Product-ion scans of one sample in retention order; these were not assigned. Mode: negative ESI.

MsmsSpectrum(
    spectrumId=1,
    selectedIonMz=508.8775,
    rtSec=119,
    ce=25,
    mz_array=[90.8654,157.9704,174.9555,238.2865,281.2511,282.2546,283.2569,284.2597,304.9150,304.9530],
    intensity_array=[53,49,370,53,65,148,107,110,999,56]
)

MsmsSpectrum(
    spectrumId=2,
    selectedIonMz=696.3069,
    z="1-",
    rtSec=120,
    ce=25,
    mz_array=[146.9607,174.9560,213.9102],
    intensity_array=[227,999,110]
)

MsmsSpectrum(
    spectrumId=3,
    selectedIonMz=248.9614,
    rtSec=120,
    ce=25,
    mz_array=[112.9849,180.9115,180.9226],
    intensity_array=[999,120,118]
)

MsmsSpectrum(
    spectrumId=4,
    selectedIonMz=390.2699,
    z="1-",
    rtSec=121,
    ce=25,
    mz_array=[174.9558,191.9466,250.1873,390.2700],
    intensity_array=[17,11,10,999]
)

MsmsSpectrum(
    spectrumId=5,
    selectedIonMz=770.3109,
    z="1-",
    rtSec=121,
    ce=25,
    mz_array=[112.9850,180.9731,214.0274,214.0473,248.9031,260.1243,362.8762],
    intensity_array=[999,109,118,49,92,42,43]
)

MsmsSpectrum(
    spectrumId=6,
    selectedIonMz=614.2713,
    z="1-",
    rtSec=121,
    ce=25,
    mz_array=[112.9850,214.9639,220.0258,281.2500,478.2960,546.2760],
    intensity_array=[140,197,108,890,999,242]
)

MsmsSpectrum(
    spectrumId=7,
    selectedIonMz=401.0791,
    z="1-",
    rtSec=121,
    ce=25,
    mz_array=[112.9851,301.8980,313.0995,331.1118,357.0886,388.3292],
    intensity_array=[458,219,304,999,681,122]
)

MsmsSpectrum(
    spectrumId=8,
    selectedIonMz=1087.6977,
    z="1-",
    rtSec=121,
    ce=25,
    mz_array=[281.2484,367.8681,506.3277,866.4531],
    intensity_array=[328,204,999,169]
)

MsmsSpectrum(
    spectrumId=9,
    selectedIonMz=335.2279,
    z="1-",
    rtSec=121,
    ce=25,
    mz_array=[134.0067,154.9325,215.8290,335.2277],
    intensity_array=[57,127,116,999]
)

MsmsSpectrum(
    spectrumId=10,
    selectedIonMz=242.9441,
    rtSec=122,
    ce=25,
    mz_array=[146.9608,174.9559],
    intensity_array=[266,999]
)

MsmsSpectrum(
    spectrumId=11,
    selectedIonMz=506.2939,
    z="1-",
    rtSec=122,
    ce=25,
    mz_array=[224.0698,281.2496],
    intensity_array=[91,999]
)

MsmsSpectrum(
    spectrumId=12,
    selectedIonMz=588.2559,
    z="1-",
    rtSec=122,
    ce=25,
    mz_array=[112.9852,255.2347,322.3001,364.1384,410.3836,452.2800],
    intensity_array=[718,797,347,383,313,999]
)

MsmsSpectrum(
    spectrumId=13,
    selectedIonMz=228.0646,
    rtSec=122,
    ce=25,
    mz_array=[78.9582,143.9092,159.9791,160.9755,168.0429,182.9547,213.9999],
    intensity_array=[320,58,191,60,999,55,127]
)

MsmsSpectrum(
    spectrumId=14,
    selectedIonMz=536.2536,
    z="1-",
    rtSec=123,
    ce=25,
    mz_array=[85.9607,112.9847,140.0111,189.1818,196.0384,213.8176,213.8402,281.2494,478.2971,536.2483],
    intensity_array=[87,95,78,82,171,111,133,999,611,298]
)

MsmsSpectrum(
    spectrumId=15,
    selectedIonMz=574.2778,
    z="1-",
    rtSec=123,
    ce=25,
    mz_array=[141.0715,211.7796,281.2500,354.7569,375.0306,506.2969,511.0127],
    intensity_array=[94,99,999,120,114,110,120]
)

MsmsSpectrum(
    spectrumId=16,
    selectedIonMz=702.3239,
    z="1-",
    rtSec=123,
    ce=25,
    mz_array=[112.9850,180.9736,246.7525,415.8988,605.6888],
    intensity_array=[999,79,43,42,43]
)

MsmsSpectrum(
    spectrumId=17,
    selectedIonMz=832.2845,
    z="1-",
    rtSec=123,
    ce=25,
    mz_array=[112.9834,174.9558,214.9184,242.9439,425.3547,640.2002],
    intensity_array=[103,999,273,309,108,136]
)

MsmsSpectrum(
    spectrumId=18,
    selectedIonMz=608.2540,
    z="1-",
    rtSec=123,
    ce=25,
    mz_array=[112.9850,135.8731,143.1448,196.0387,265.2009,298.0021,319.0598,401.1827,445.1657,562.2493],
    intensity_array=[256,97,107,246,95,512,108,189,135,999]
)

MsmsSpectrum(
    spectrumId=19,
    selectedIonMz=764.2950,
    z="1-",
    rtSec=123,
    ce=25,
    mz_array=[89.1209,121.9241,174.9558,210.0095,238.1995,242.9445,273.3100,301.9008,422.1239],
    intensity_array=[66,71,999,78,77,142,63,131,70]
)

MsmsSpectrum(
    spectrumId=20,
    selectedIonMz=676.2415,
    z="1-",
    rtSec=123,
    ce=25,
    mz_array=[112.9852,174.9563,214.7841,279.9924,298.0025,325.9988,411.2090,562.2477,630.2375,649.1425],
    intensity_array=[327,259,256,140,191,382,164,999,141,119]
)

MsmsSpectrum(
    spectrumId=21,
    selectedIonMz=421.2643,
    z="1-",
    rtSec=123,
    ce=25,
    mz_array=[78.9093,148.9566,153.0983,174.9550,200.9671,216.9447,216.9658,284.9349,421.2654],
    intensity_array=[56,214,49,65,65,331,71,139,999]
)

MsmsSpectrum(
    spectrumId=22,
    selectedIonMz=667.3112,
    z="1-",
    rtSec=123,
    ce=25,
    mz_array=[91.9630,117.9108,227.7872,283.2661,337.9687,599.3233],
    intensity_array=[118,124,153,190,141,999]
)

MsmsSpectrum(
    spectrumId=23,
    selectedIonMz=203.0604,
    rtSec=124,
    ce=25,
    mz_array=[114.9380,118.9657,156.9997,158.9976,161.0130,203.0607],
    intensity_array=[76,101,56,41,999,215]
)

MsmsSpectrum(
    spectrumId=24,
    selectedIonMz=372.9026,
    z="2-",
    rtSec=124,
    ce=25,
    mz_array=[174.9561,304.9151],
    intensity_array=[999,840]
)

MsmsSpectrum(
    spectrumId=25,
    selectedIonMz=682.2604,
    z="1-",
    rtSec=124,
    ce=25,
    mz_array=[112.9852,134.1705,159.1029,174.9556,196.0379,214.0466,281.2501,478.2962,546.2786,649.5221],
    intensity_array=[281,81,83,107,104,200,591,999,188,83]
)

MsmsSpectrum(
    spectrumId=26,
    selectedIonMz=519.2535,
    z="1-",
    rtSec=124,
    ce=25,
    mz_array=[95.0312,147.0151,274.7909,327.9648,340.0114,407.2608],
    intensity_array=[699,778,926,827,789,999]
)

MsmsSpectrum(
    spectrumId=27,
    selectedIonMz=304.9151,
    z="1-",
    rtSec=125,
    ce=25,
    mz_array=[146.9608,174.9559],
    intensity_array=[164,999]
)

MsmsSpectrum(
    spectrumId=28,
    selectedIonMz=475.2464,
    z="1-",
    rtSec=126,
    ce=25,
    mz_array=[110.9845,167.0111,214.8142,407.2582],
    intensity_array=[61,173,66,999]
)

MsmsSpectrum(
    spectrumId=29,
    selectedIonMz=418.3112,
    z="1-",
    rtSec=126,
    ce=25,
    mz_array=[75.1041,78.0225,78.9580,146.9606,174.9559,237.0435,370.9909,394.3282,418.3113],
    intensity_array=[41,38,86,63,68,45,44,44,999]
)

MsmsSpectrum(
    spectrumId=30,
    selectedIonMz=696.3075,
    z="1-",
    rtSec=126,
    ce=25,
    mz_array=[112.9857,146.9619,150.8983,174.9558,229.2903,259.9493,483.6945],
    intensity_array=[208,199,201,999,191,196,226]
)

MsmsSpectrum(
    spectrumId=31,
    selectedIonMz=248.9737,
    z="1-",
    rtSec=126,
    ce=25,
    mz_array=[112.9850,180.9116,180.9227,248.9740],
    intensity_array=[728,102,88,999]
)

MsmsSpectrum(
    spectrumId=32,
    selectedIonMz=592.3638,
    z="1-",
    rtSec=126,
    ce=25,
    mz_array=[80.0740,112.9848,174.9567,214.8184,214.8391,307.2653,422.4260,466.8607,482.7370,532.3398],
    intensity_array=[89,999,119,106,165,950,90,91,104,576]
)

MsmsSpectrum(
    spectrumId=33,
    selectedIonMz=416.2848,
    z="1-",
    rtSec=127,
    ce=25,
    mz_array=[90.7382,128.6626,212.9319,236.5888,328.5401,374.6450,416.2857],
    intensity_array=[29,29,40,31,29,32,999]
)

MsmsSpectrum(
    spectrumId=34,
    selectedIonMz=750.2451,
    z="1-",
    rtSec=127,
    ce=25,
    mz_array=[112.9850,128.9839,178.0412,190.2314,281.2503,478.2990],
    intensity_array=[580,234,253,253,592,999]
)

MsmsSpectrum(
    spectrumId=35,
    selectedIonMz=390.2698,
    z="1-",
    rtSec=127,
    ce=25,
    mz_array=[174.9550,191.9456,202.7928,260.0451,271.2207,337.9429,381.3673,381.4196,390.2699],
    intensity_array=[36,46,25,35,26,27,24,29,999]
)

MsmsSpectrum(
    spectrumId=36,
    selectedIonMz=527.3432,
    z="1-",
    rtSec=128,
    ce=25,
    mz_array=[174.9567,281.2147,281.2495,407.2612,467.3351],
    intensity_array=[52,54,999,50,126]
)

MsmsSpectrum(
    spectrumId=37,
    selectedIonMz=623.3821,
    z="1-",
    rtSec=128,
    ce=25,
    mz_array=[131.8725,190.0018,419.2745,512.4916],
    intensity_array=[808,999,910,843]
)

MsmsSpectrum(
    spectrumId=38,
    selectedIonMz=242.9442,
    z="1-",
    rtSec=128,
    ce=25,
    mz_array=[146.9608,174.9559],
    intensity_array=[291,999]
)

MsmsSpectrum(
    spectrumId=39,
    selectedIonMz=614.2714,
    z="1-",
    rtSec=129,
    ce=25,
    mz_array=[196.0374,281.2495,342.8947,407.9504,478.2957,546.2783,590.1774],
    intensity_array=[148,599,106,92,999,280,117]
)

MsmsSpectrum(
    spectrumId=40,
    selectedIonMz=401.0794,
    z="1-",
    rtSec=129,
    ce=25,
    mz_array=[112.9852,174.9559,217.8960,221.7750,248.9044,264.9393,313.0992,331.1101,357.0884],
    intensity_array=[763,169,153,149,276,173,712,972,999]
)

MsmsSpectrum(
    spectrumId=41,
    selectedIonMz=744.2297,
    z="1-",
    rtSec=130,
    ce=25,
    mz_array=[112.9851,213.7845,562.2471,630.2255],
    intensity_array=[999,846,849,532]
)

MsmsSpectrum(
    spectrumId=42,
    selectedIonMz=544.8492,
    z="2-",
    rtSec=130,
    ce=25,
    mz_array=[156.2532,215.4403,215.4610,278.9167,281.2513,322.2767,365.9130,408.8757,577.7402,862.9388],
    intensity_array=[252,346,425,768,613,266,284,999,255,276]
)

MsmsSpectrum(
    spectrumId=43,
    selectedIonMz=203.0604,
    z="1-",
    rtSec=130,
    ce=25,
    mz_array=[114.9381,118.9657,156.9991,161.0129,203.0604],
    intensity_array=[88,114,46,999,229]
)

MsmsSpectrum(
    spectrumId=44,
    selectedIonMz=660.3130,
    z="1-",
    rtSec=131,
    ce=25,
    mz_array=[90.0897,112.9850,152.0889,174.9565,178.1839,213.1439,213.9123,304.9135,388.8930,518.8225],
    intensity_array=[93,999,98,180,94,107,286,116,98,106]
)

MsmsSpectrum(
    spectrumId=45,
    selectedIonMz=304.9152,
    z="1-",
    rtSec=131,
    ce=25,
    mz_array=[146.9608,174.9559],
    intensity_array=[162,999]
)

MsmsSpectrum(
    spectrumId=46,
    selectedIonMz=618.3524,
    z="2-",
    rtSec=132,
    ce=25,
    mz_array=[112.9849,135.6844,139.8886,167.2744,176.1941,215.6687,220.0630,278.9149,346.9038,414.8926],
    intensity_array=[540,160,165,174,170,345,201,999,424,669]
)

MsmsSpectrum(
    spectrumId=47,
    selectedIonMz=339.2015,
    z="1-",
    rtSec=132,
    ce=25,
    mz_array=[129.0582,158.9277,214.0891,339.2007],
    intensity_array=[36,57,105,999]
)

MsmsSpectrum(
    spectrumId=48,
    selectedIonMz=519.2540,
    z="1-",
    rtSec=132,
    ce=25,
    mz_array=[110.0503,141.0396,174.9557,301.9052,411.4984,459.0299],
    intensity_array=[578,613,999,996,731,615]
)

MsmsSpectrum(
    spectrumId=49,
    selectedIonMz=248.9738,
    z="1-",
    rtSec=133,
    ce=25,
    mz_array=[112.9850,180.9117,180.9226,248.9741],
    intensity_array=[961,131,123,999]
)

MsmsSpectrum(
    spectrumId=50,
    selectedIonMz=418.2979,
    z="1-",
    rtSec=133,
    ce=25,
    mz_array=[95.9730,146.9604,174.9562,180.0663,214.8453,214.9498,256.8272,292.9753,374.3097,418.3008],
    intensity_array=[35,31,58,425,85,49,34,34,83,999]
)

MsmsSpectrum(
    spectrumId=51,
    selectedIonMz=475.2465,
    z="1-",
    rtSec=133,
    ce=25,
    mz_array=[167.0115,174.9555,270.8883,407.2583,407.3194],
    intensity_array=[140,49,56,999,57]
)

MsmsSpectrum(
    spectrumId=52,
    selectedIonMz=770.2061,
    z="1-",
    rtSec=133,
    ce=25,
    mz_array=[112.9849,146.1088,151.8739,174.9563,190.0036,390.7121,441.6882,520.2356,566.2436,588.2292],
    intensity_array=[447,152,180,504,310,178,198,999,197,630]
)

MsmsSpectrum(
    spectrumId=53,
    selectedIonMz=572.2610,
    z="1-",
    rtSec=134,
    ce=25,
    mz_array=[196.0379,307.2644,436.2848,504.2620],
    intensity_array=[61,43,999,156]
)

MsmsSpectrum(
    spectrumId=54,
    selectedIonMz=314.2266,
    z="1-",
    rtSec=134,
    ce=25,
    mz_array=[103.9208,111.0810,114.0501,178.9499,215.8815,216.0099],
    intensity_array=[474,509,472,999,806,477]
)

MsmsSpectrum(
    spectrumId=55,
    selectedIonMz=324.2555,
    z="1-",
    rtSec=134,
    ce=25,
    mz_array=[78.6911,96.7361,146.9604,174.9563,189.0078,213.6042],
    intensity_array=[309,329,331,942,999,881]
)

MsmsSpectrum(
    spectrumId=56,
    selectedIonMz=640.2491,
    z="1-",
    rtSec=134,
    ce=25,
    mz_array=[112.9852,213.7741,375.2328,436.2851,504.2671],
    intensity_array=[116,44,60,999,199]
)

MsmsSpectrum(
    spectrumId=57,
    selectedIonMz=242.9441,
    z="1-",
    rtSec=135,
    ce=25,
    mz_array=[146.9608,174.9559],
    intensity_array=[267,999]
)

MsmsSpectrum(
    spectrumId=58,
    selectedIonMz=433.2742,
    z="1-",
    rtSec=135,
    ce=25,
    mz_array=[78.9581,110.9847,167.0111,174.9559,213.8634,265.2544,321.8487,342.8919,405.1844,433.2740],
    intensity_array=[69,209,352,50,66,97,26,25,25,999]
)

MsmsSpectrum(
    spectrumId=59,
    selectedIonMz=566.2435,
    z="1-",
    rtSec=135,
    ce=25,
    mz_array=[164.9268,223.9647,279.9919,281.2496,436.2876,506.3268,520.2379,566.2427],
    intensity_array=[286,310,102,356,56,255,999,134]
)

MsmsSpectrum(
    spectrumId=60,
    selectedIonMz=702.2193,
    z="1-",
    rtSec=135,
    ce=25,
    mz_array=[112.9850,174.9564,190.0038,214.2426,223.9660,375.2357,520.2377,588.2255,614.1873,656.4262],
    intensity_array=[179,197,174,167,83,92,999,465,63,110]
)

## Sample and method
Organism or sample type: Homo sapiens
MS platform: ABI Sciex 6600 TripleTOF
Genotype: circLARP2 knockout
Material: Cultured cells
Strain: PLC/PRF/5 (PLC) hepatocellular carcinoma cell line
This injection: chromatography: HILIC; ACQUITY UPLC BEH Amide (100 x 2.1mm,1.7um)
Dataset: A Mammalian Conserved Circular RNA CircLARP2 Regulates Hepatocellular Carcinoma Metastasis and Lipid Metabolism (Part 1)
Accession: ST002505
